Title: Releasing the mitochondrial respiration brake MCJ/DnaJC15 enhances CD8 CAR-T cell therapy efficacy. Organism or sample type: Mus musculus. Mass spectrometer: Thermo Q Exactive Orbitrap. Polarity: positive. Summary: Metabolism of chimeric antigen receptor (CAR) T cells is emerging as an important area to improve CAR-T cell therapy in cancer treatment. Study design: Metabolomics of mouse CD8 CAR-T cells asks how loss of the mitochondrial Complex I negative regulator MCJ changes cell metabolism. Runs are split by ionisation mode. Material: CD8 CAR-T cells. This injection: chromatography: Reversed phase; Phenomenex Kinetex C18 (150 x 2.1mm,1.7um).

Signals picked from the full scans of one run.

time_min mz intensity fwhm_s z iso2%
3.82 172.005 2.4e5 2 - -
3.82 150.996 2.2e5 5 - -
3.83 90.007 9.3e5 6 - -
3.83 137.038 4.3e5 2 - -
3.83 125.530 2.4e5 2 - -
3.83 445.766 3.5e5 7 2 -
3.83 105.016 2.7e5 3 - -
3.83 117.026 2.6e5 1 - -
3.83 343.787 2.4e5 5 - -
3.83 150.988 2.0e5 3 - -
3.83 96.011 1.9e5 3 - -
3.83 140.951 1.7e5 3 - -
3.83 80.037 1.1e5 5 - -
3.83 117.024 2.3e5 3 - -
3.84 165.983 2.3e5 9 - -
3.84 458.774 2.0e5 6 - -
3.84 127.972 1.5e5 3 - -
3.84 178.991 5.3e5 2 - -
3.84 181.996 2.5e5 2 - -
3.84 125.964 2.1e5 3 - -
3.84 172.991 1.8e5 2 - -
3.84 193.504 1.8e5 2 - -
3.84 183.982 9.6e4 2 - -
3.84 137.964 8.3e4 4 - -
3.85 112.528 1.8e5 6 - -
3.85 131.035 2.8e5 2 - -
3.85 448.291 1.4e5 8 - -
3.86 202.078 1.1e6 61 - -
3.86 247.943 3.4e5 10 - -
3.86 119.029 1.3e5 1 - -
3.86 249.944 9.3e4 4 - -
3.86 453.763 7.4e4 2 - -
3.86 318.887 8.1e4 4 - -
3.86 87.510 5.9e4 3 - -
3.87 275.938 1.6e5 4 - -
3.87 201.976 1.5e5 3 - -
3.87 138.480 1.5e5 2 - -
3.87 199.975 1.1e5 2 - -
3.87 119.515 9.5e4 3 - -
3.87 133.975 7.3e4 3 - -
3.87 231.971 6.8e4 15 - -
3.87 182.991 6.4e4 4 - -
3.87 193.989 8.5e4 11 - -
3.87 459.782 7.5e4 4 - -
3.87 101.012 6.1e4 3 - -
3.88 93.504 4.9e4 2 - -
3.88 68.993 1.0e6 3 - -
3.88 99.014 8.1e5 11 - -
3.88 486.787 6.5e4 1 - -
3.88 115.964 8.8e5 3 - -
3.88 280.916 2.1e5 7 - -
3.88 200.033 1.0e5 8 - -
3.89 122.547 1.3e6 3 - -
3.89 259.894 1.3e5 9 - -
3.89 330.985 1.1e5 3 - -
3.89 88.076 8.5e4 15 - -
3.89 250.960 8.5e4 9 - -
3.89 84.960 6.3e4 8 - -
3.89 266.938 2.3e5 9 - -
3.89 107.020 7.6e4 8 - -
3.89 354.841 7.6e4 5 - -
3.89 348.070 6.9e4 14 - -
3.89 239.889 5.4e4 4 - -
3.90 130.522 7.3e5 5 - -
3.90 176.013 6.4e5 28 - -
3.90 257.928 1.6e5 8 - -
3.90 286.906 1.1e5 8 - -
3.90 254.915 8.8e4 4 - -
3.90 242.884 8.1e4 6 - -
3.90 175.090 6.4e4 4 - -
3.90 74.033 5.0e4 3 - -
3.90 241.884 5.0e5 7 - -
3.90 114.517 1.4e5 8 - -
3.90 328.974 7.1e4 13 - -
3.90 944.184 6.2e4 1 - -
3.91 199.029 1.3e6 17 - -
3.91 68.993 7.6e5 6 - -
3.91 284.911 2.6e5 8 - -
3.91 283.910 2.2e5 5 - -
3.91 132.035 1.7e5 3 - -
3.91 328.024 9.2e4 7 - -
3.91 229.933 7.1e4 9 - -
3.91 360.609 5.9e4 2 - -
3.91 176.952 5.6e4 9 - -
3.91 170.961 5.1e4 2 - -
3.92 173.030 8.9e5 16 - -
3.92 172.956 6.7e5 12 - -
3.92 174.953 2.0e5 11 - -
3.92 343.476 1.2e5 8 - -
3.92 131.930 8.8e4 9 - -
3.92 378.896 5.6e4 9 - -
3.92 238.943 5.4e4 8 - -
3.92 90.028 5.0e4 3 - -
3.92 357.473 1.9e5 6 1 -
3.92 113.071 9.0e4 2 - -
3.92 94.003 7.8e4 8 - -
3.92 382.963 6.5e4 7 - -
3.92 119.029 8.5e4 7 - -
3.92 266.484 6.0e4 4 - -
3.93 369.288 2.5e5 6 - -
